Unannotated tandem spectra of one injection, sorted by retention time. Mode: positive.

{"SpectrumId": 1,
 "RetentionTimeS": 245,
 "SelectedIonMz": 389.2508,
 "peaks": [[389.2492, 999], [267.9943, 155], [266.9959, 90], [356.0739, 82], [331.2021, 58], [119.0826, 52], [135.0807, 37], [207.0375, 34], [121.0699, 26], [356.0874, 22], [198.1490, 22], [197.0827, 22], [81.0721, 21], [173.0891, 21], [73.0526, 20], [329.1502, 14], [267.1090, 13]]}

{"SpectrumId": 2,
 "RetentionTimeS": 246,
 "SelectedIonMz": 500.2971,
 "peaks": [[222.1457, 999], [203.1084, 124], [447.2447, 123], [429.2237, 90], [161.1046, 86], [465.2813, 83], [454.2665, 82], [405.1348, 58], [181.1224, 52]]}

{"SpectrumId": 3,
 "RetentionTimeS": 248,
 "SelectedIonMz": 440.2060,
 "peaks": [[379.1537, 999], [346.1104, 157], [337.1158, 155], [295.1316, 123], [222.1490, 113], [319.1223, 113], [289.0914, 107], [361.1370, 88], [189.0898, 87], [361.1526, 80], [351.1698, 79], [333.1436, 77], [231.1051, 77], [62.0635, 66], [239.1062, 65], [351.1528, 63], [177.0905, 56], [264.9009, 55]]}

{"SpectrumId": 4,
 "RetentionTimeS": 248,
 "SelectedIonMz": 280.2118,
 "peaks": [[149.0225, 999], [150.0272, 733], [46.0678, 260], [122.0309, 144], [252.2219, 83], [121.0266, 57]]}

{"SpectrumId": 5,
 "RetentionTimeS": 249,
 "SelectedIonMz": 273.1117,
 "peaks": [[153.0325, 999], [107.0504, 836], [91.0587, 674], [185.0787, 550], [159.1182, 127], [140.9118, 120], [119.0487, 110], [84.9584, 93], [79.0552, 90]]}

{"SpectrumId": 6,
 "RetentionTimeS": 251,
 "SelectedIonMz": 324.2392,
 "peaks": [[46.0677, 999], [149.0250, 514], [324.2435, 246], [193.0396, 104], [81.0702, 90], [91.0516, 71], [288.1925, 42]]}

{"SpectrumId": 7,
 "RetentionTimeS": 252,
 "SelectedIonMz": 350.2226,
 "peaks": [[350.2270, 999], [46.0673, 63], [127.0045, 62], [162.1145, 47], [133.0674, 43], [245.0405, 29]]}

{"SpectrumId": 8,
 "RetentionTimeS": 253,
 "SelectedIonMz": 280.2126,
 "peaks": [[150.0278, 999], [149.0226, 909], [122.0313, 162], [46.0681, 140], [121.0293, 83], [65.0390, 52], [262.1104, 49], [57.0724, 46]]}

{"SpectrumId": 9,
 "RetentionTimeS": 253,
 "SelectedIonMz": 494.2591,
 "peaks": [[46.0701, 999], [155.0714, 662], [363.1702, 623], [259.1179, 526], [241.1086, 254], [173.0797, 215], [79.0582, 145], [87.0462, 76], [69.0327, 68]]}

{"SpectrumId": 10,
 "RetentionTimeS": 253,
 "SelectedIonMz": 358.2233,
 "peaks": [[80.0504, 999], [341.0981, 482], [295.1565, 117], [46.0701, 62]]}

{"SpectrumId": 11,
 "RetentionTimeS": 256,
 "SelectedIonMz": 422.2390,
 "peaks": [[422.2432, 999], [291.1390, 679], [46.0683, 345], [281.0809, 296], [80.0504, 119], [107.0843, 46]]}

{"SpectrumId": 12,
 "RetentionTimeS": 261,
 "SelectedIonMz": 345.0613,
 "peaks": [[345.0634, 999], [315.0100, 582], [313.0314, 580], [330.0352, 580], [285.0370, 185], [287.0188, 155], [299.0197, 142], [314.0456, 130], [301.0336, 111], [242.0175, 100], [297.0063, 95], [214.0249, 94], [269.0001, 83], [299.9893, 79], [201.0502, 65], [175.0363, 61], [231.0232, 56], [329.0235, 50]]}

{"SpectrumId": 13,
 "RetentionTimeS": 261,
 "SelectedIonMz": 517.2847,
 "peaks": [[500.2836, 999], [239.1519, 921], [238.1417, 919], [177.0584, 792], [291.1084, 762], [385.0803, 584], [145.0273, 538], [301.1427, 517], [464.2562, 321], [233.0826, 227]]}

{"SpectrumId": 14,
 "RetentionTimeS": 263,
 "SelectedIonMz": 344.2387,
 "peaks": [[315.0187, 999], [328.1830, 706], [327.0756, 548], [330.0346, 472], [313.0341, 460], [89.0621, 327], [95.0463, 169], [291.1819, 148], [273.0428, 143], [109.0621, 136], [105.0699, 133], [77.0374, 114], [223.1295, 65], [133.0649, 50], [98.9896, 43]]}

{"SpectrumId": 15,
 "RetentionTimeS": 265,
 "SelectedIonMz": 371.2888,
 "peaks": [[266.9986, 999], [355.0710, 590], [73.0480, 413], [250.9673, 269], [281.0497, 160], [265.0164, 95], [285.0079, 54], [248.9928, 44], [133.0123, 44], [339.0620, 42]]}

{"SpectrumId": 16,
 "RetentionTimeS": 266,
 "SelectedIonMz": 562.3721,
 "peaks": [[562.3669, 999], [534.3885, 269], [545.2639, 222], [251.1528, 151], [449.2939, 135], [279.1447, 88], [185.1650, 72], [86.1000, 59], [332.2036, 58], [178.1310, 56], [110.0698, 56], [237.1281, 49], [527.2294, 49], [527.2553, 49], [517.3584, 48], [223.1538, 47], [166.0642, 41], [321.1539, 38]]}

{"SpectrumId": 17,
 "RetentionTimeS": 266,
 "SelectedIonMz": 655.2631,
 "peaks": [[655.2540, 999], [351.0810, 387], [488.1622, 304], [383.2393, 180], [325.1053, 166], [177.0510, 122], [149.0547, 112], [308.0728, 60], [440.1960, 48], [351.1088, 43]]}

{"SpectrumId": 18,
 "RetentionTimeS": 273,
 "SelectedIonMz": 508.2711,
 "peaks": [[508.2696, 999], [437.2583, 927], [473.2372, 750], [473.2936, 643], [473.2043, 535], [491.2224, 436], [473.1320, 428], [473.2611, 428], [317.1917, 395], [391.1887, 390], [349.0545, 368], [254.1525, 314], [157.0979, 309], [383.1665, 289], [185.0978, 268], [325.2004, 266], [273.1306, 244], [229.1255, 224]]}

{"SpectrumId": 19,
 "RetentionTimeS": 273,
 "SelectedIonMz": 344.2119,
 "peaks": [[344.2120, 999], [328.1780, 218], [329.1864, 104], [301.1658, 35], [223.1214, 25], [237.1352, 22], [299.1452, 22], [314.1699, 22], [302.1804, 20], [300.1594, 18], [258.1234, 16], [222.1124, 15], [194.0915, 14], [329.2060, 14], [272.1429, 13], [327.0786, 12], [313.1573, 11]]}

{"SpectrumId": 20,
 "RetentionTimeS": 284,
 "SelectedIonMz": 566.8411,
 "peaks": [[544.8254, 999], [545.3313, 889], [544.8403, 555], [523.3277, 326], [277.0886, 317], [388.7188, 281], [185.1593, 129], [536.3092, 110], [86.0967, 88], [255.1453, 76], [84.0857, 44]]}

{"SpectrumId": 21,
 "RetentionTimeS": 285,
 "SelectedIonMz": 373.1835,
 "peaks": [[173.0789, 999], [155.0701, 696], [373.1883, 657], [357.0612, 529], [268.9949, 394], [73.0482, 358], [183.1058, 325], [293.2080, 274], [83.0483, 274], [111.0415, 252], [179.1094, 214], [165.0893, 206], [227.1224, 181], [93.0712, 155], [151.1096, 148], [267.0041, 131], [107.0873, 124], [129.0559, 91]]}

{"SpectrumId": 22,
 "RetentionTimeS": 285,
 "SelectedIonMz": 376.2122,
 "peaks": [[346.0686, 999], [361.0969, 510], [97.0668, 198], [46.0681, 137], [79.0526, 60]]}

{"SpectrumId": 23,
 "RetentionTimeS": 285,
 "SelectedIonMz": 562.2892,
 "peaks": [[562.2830, 999], [463.2881, 907], [378.2130, 820], [392.2371, 417], [534.3650, 244], [110.0683, 221], [86.1001, 98]]}

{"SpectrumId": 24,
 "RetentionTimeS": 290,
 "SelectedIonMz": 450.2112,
 "peaks": [[281.0829, 999], [313.1051, 389], [331.1171, 334], [161.0571, 244], [397.2439, 146], [151.1130, 135], [338.2358, 135], [119.0533, 120], [245.1412, 115], [46.0723, 87], [361.2101, 70], [133.0642, 42], [125.0614, 41]]}

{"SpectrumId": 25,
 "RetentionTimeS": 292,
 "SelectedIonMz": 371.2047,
 "peaks": [[266.9992, 999], [371.2061, 672], [281.0535, 670], [355.0666, 441], [250.9689, 431], [73.0487, 381], [93.0674, 207], [339.0416, 144], [248.9910, 123], [206.9937, 112], [207.0364, 112], [101.0605, 108], [285.0126, 99], [222.9420, 87], [147.0620, 71], [278.9798, 65], [268.9832, 64], [133.0121, 45]]}

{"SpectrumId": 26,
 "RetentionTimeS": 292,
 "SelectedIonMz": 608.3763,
 "peaks": [[608.3727, 999], [580.3788, 159], [237.1322, 138], [590.3866, 92], [167.0937, 73], [590.3539, 69], [564.3463, 67], [302.1634, 66], [110.0699, 54], [509.3300, 43], [275.1523, 31], [421.2210, 29]]}

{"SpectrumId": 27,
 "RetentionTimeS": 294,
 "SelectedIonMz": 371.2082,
 "peaks": [[266.9992, 999], [371.2058, 633], [355.0709, 591], [73.0483, 550], [250.9682, 360], [281.0515, 202], [248.9880, 111], [265.0218, 101], [101.0583, 66], [353.1941, 59], [285.0061, 58], [207.0342, 47], [277.2061, 45], [335.1950, 44], [133.0155, 41], [129.0555, 41], [287.1112, 40]]}

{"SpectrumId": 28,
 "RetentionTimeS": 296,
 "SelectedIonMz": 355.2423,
 "peaks": [[355.2432, 999], [292.2287, 437], [266.9969, 358], [145.0996, 330], [149.1288, 312], [73.0499, 266], [95.0860, 232], [250.9716, 232], [165.0722, 211], [168.1466, 190], [151.1112, 135], [147.1189, 133], [105.0724, 112], [80.0541, 98], [179.0808, 98], [79.0538, 97], [117.0681, 79], [46.0677, 74]]}

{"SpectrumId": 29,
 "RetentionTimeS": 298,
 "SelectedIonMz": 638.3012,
 "peaks": [[155.0703, 999], [621.2913, 739], [345.1529, 629], [241.1072, 608], [69.0347, 579], [431.1877, 549], [173.0836, 543], [638.2922, 535], [535.2345, 514], [259.1226, 340], [517.2308, 313], [621.2530, 211], [431.2355, 176], [345.1328, 157], [585.2551, 154], [277.1205, 106], [505.2390, 95], [105.0530, 87]]}

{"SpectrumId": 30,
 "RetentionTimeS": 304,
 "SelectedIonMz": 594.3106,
 "peaks": [[594.3151, 999], [356.0641, 331], [173.0835, 231], [155.0738, 194], [355.0649, 184], [541.2953, 182], [266.9908, 144], [46.0696, 139], [73.0487, 125], [336.2373, 107], [69.0334, 81], [293.0819, 67], [86.0960, 54], [235.1119, 30]]}

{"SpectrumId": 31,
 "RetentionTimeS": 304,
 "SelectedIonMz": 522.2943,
 "peaks": [[504.3470, 999], [429.1523, 922], [425.2083, 918], [330.1796, 809], [285.1209, 751], [505.3141, 750], [433.2833, 695], [347.0661, 622], [123.1166, 617], [173.0983, 586], [476.2275, 486], [475.2694, 485], [469.3022, 482], [451.2999, 473], [46.0681, 453], [133.1008, 385], [95.0856, 325], [205.1020, 319]]}

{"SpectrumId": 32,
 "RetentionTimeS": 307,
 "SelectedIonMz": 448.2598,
 "peaks": [[297.0748, 999], [388.2332, 530], [329.1050, 413], [131.0478, 332], [448.2566, 329], [311.0912, 292], [301.1944, 287], [221.0595, 231], [69.0348, 224], [155.0720, 206], [413.1442, 168], [431.1173, 129], [105.0754, 127], [137.0595, 121], [133.1066, 119], [197.0966, 116], [193.0603, 115], [188.1060, 114]]}

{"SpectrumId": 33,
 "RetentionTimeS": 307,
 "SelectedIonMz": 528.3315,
 "peaks": [[250.1772, 999], [510.3616, 496], [528.3263, 379], [331.1262, 50], [283.1461, 46]]}

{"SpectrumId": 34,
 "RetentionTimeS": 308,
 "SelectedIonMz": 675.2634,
 "peaks": [[675.2701, 999], [555.2073, 70], [622.3278, 44], [615.2166, 44], [660.2286, 30], [660.2540, 30], [657.1329, 30], [657.3447, 15], [123.0838, 13]]}

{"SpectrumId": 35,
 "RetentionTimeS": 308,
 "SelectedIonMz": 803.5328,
 "peaks": [[803.5259, 999], [574.3555, 454], [556.3405, 280], [673.4143, 251], [655.4050, 248], [786.5197, 235], [786.4929, 185], [673.4291, 171], [215.1335, 155], [768.5075, 122], [362.2065, 117], [344.1890, 114], [457.2860, 113], [213.1596, 103], [673.4565, 103], [475.3092, 96], [443.2595, 74], [768.5212, 73]]}

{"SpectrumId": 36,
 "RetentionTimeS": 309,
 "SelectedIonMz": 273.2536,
 "peaks": [[46.0682, 999], [175.1487, 976], [95.0837, 629], [81.0720, 498], [105.0740, 283], [228.1902, 139], [211.1652, 134], [67.0566, 113], [85.0640, 85], [83.0825, 84], [69.0704, 77]]}

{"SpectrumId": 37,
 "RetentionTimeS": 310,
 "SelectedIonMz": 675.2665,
 "peaks": [[675.2762, 999], [657.2380, 322], [660.2509, 207], [657.2887, 115], [657.1149, 92], [555.1908, 84], [660.2678, 69], [657.3619, 69], [586.2635, 65], [542.2740, 42]]}

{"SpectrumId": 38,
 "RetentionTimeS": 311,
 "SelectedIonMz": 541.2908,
 "peaks": [[404.2138, 999], [428.2140, 392], [446.2399, 375], [541.2982, 330], [197.1411, 199], [319.1751, 169], [477.2403, 155], [524.2598, 108], [523.2674, 108], [187.1199, 97], [400.2184, 95], [320.1549, 85], [245.1787, 74], [224.1149, 71], [95.0884, 69], [91.0540, 68], [107.0470, 49]]}

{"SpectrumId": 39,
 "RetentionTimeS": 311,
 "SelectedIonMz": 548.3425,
 "peaks": [[72.0836, 999], [245.1090, 828], [86.0982, 793], [213.1584, 624], [98.0641, 564], [199.1452, 459], [498.8046, 454], [548.3400, 429], [214.1577, 417], [501.2511, 364], [215.1284, 358], [115.0902, 349], [397.1978, 324], [158.0899, 307], [531.2637, 281], [531.2995, 281], [531.3160, 281], [116.0760, 263]]}

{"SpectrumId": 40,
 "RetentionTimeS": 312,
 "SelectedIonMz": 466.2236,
 "peaks": [[80.0498, 999], [121.0636, 200], [105.0724, 62]]}

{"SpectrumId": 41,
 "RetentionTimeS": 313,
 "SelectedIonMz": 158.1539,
 "peaks": [[158.1518, 999], [102.0898, 902], [41.0403, 337], [46.0304, 226], [57.0726, 214], [46.0376, 69]]}

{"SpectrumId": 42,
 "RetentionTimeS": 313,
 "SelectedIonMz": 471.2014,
 "peaks": [[221.1137, 999], [411.1444, 681], [203.1053, 575], [413.1703, 546], [217.0824, 543], [425.1360, 277], [175.0758, 178], [453.1821, 143], [407.2416, 136], [337.2536, 123], [121.0622, 74]]}

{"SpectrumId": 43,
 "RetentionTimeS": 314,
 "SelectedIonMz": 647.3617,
 "peaks": [[647.3592, 999], [334.2449, 243], [364.2313, 185], [178.1343, 177], [251.1494, 134], [587.2817, 117], [346.2158, 112], [199.1800, 77], [223.1683, 72], [110.0706, 70], [594.3609, 59], [590.3972, 59], [620.3038, 30], [154.1555, 30], [138.0685, 28]]}

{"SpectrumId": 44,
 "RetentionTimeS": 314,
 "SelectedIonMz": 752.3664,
 "peaks": [[717.4557, 999], [396.1294, 989], [155.0723, 774], [675.1966, 646], [291.1860, 636], [113.0955, 529], [327.1393, 225]]}

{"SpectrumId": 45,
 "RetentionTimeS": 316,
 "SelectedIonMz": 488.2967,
 "peaks": [[488.2965, 999], [453.2871, 641], [453.2405, 561], [471.2137, 409], [262.1770, 244], [452.2833, 240], [379.1212, 220], [229.1384, 171], [435.2543, 157], [137.0555, 132], [109.1021, 118], [151.0749, 46]]}

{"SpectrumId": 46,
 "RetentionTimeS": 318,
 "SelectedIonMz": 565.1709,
 "peaks": [[427.1148, 999], [487.1496, 240], [445.1314, 221], [385.1092, 170], [548.3580, 136], [357.1109, 96], [403.1262, 87], [417.1230, 74], [307.1831, 51], [161.0591, 46], [399.1219, 43], [203.0804, 41]]}

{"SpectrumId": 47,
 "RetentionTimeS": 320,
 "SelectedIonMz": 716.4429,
 "peaks": [[716.4449, 999], [296.2667, 395], [306.1478, 301], [681.3378, 300], [698.4243, 228], [386.2094, 226], [278.2528, 215], [504.2914, 193], [279.2322, 192], [411.2872, 175], [229.1522, 174], [334.2304, 157], [459.2682, 123], [185.1276, 117], [383.3032, 112], [121.0691, 63], [277.1743, 48], [185.1641, 39]]}

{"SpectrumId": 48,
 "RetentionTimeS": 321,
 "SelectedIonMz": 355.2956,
 "peaks": [[275.1963, 999], [292.2302, 465], [81.0697, 163], [73.0532, 155], [46.0681, 144], [250.9772, 144], [135.0786, 141], [222.1894, 135], [123.0790, 134], [91.0530, 130], [198.1498, 128], [187.1431, 124], [337.1376, 111], [135.1094, 105], [117.0643, 98], [257.1898, 97], [73.0466, 77], [93.0684, 58]]}

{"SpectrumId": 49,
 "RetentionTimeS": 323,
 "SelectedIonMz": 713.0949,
 "peaks": [[631.1492, 999], [169.0608, 417], [713.0977, 336], [185.0566, 172], [649.1244, 167], [649.1752, 167], [284.1064, 150], [399.1425, 150], [272.1027, 123], [383.1463, 110], [233.1035, 107], [266.0927, 92], [417.1588, 76], [232.0969, 64], [257.1266, 60], [399.1583, 56], [465.1228, 40]]}

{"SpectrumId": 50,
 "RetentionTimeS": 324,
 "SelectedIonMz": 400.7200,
 "peaks": [[400.7202, 999], [385.7096, 936], [371.7086, 569], [343.2090, 169], [386.2102, 164], [307.6858, 133], [296.1754, 131], [364.2302, 116], [357.7099, 115], [288.0787, 103], [251.1529, 96], [168.0978, 89], [377.7133, 89], [86.0983, 84], [307.6743, 80], [150.0601, 75], [391.7114, 60], [169.0646, 59]]}

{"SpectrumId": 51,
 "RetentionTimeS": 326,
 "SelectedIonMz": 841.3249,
 "peaks": [[455.1531, 999], [795.3174, 749], [335.0974, 305], [455.2322, 97], [409.1656, 79], [215.0455, 74], [376.2586, 60]]}

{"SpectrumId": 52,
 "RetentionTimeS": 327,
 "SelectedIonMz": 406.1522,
 "peaks": [[105.0698, 999], [121.0638, 309], [106.0737, 307], [286.0941, 263], [185.0117, 223], [166.0372, 217], [226.0677, 198], [124.9903, 188], [122.0687, 146], [93.0697, 140], [389.1866, 135], [346.1240, 127], [98.9761, 118], [69.0347, 87], [377.0908, 86], [257.0327, 79], [144.0249, 76], [123.0690, 74]]}

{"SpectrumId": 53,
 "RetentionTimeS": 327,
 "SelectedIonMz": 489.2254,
 "peaks": [[105.0706, 999], [119.0494, 126], [249.1129, 115], [489.2231, 97]]}

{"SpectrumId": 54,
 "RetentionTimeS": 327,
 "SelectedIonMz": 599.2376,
 "peaks": [[406.1539, 999], [286.0947, 942], [346.1261, 856], [105.0708, 589], [226.0677, 419], [425.1273, 348], [166.0384, 341], [406.6523, 220], [185.0144, 167], [377.0863, 154], [497.1500, 151], [305.0688, 122], [257.0335, 112], [426.1326, 110], [144.0253, 101], [377.1066, 85], [213.0054, 71], [217.0649, 64]]}

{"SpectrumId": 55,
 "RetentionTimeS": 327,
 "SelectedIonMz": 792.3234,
 "peaks": [[388.1840, 999], [389.1876, 691], [387.1803, 416], [105.0707, 354], [405.2104, 204], [106.0732, 156], [406.2105, 132], [406.1535, 124], [404.2066, 121], [121.0652, 110], [268.1267, 83], [267.1222, 62], [122.0672, 53], [286.0966, 44], [346.1252, 42]]}

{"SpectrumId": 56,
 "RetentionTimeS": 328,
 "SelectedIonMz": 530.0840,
 "peaks": [[471.1170, 999], [173.9604, 704], [289.9701, 627], [169.9632, 624], [233.9990, 619], [247.0055, 604], [305.0753, 579], [105.0707, 563], [144.0795, 528], [126.9451, 516], [425.1179, 456], [217.9496, 408], [144.0996, 398], [203.9324, 368], [193.0018, 358], [233.9405, 338], [163.0695, 329], [143.9500, 309]]}

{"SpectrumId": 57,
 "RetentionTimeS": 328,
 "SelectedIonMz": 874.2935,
 "peaks": [[488.1212, 999], [387.1816, 225], [874.2925, 118], [105.0705, 113], [121.0657, 70], [267.1220, 67], [368.0699, 51]]}

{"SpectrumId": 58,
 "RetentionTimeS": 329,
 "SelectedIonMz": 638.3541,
 "peaks": [[387.1761, 999], [105.0698, 421], [121.0658, 223], [252.1877, 169], [267.1219, 142], [252.2181, 138], [147.0614, 129], [409.1649, 127], [638.3472, 122], [404.2044, 117], [334.2441, 115], [398.2335, 106], [207.1586, 104], [387.2050, 95], [585.2773, 94], [310.2414, 77], [235.1489, 74], [603.3317, 71]]}

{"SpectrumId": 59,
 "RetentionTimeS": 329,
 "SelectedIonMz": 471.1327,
 "peaks": [[471.1290, 999], [425.1224, 562], [124.9912, 386], [185.0116, 228], [245.0478, 168], [98.9760, 149], [351.0713, 93], [219.0325, 59], [201.0226, 57], [263.0593, 55], [215.0342, 48], [305.0731, 44], [337.1018, 38], [203.1085, 25], [203.0378, 23]]}

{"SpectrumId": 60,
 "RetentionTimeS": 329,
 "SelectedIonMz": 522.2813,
 "peaks": [[136.1135, 999], [469.3290, 276], [91.0540, 259], [522.2863, 146], [105.0734, 131], [185.0116, 108], [441.2880, 100], [201.1618, 68], [175.1161, 63]]}

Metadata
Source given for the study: unidentified soil organisms
Acquired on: TripleTOF 5600
This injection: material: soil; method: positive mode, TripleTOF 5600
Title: Nitrogen deposition soil samples
Tags: untargeted soil metabolomics
